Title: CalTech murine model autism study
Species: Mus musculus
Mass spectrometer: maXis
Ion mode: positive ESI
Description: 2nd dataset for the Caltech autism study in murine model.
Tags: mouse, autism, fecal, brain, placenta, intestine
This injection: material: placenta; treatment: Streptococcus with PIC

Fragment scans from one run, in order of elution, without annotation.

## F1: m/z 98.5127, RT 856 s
87.0053 855
87.1097 96
88.9324 45
88.9546 65
89.0068 73
90.9492 73
96.0095 999
97.0108 99

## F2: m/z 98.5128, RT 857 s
78.0009 67
86.0867 51
87.0062 999
90.9493 54
96.0100 923

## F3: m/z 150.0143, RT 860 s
101.0160 105
105.0352 223
111.9870 131
119.0177 118
124.0396 105
128.0221 175
130.9485 118
137.0266 127
146.0247 92
150.0134 999

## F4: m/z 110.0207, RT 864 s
83.9967 57
87.0042 710
90.9870 49
96.0100 999
99.0140 514
103.9140 26
105.0166 72

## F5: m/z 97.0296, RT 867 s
96.0123 999

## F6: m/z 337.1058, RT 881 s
167.0270 128
200.9601 96
219.8724 174
221.0645 117
237.0645 132
255.9940 96
276.9859 107
281.9898 92
335.1638 92
337.1022 999

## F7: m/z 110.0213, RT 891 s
87.0049 999
96.0101 215
97.0271 231
97.8793 223
99.0118 297
106.0137 239
107.0142 182

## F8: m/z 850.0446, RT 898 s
155.1468 158
267.1095 140
500.9948 176
543.9717 235
563.9227 172
675.9916 520
807.9932 999
808.3405 149
808.9970 208
850.0385 832
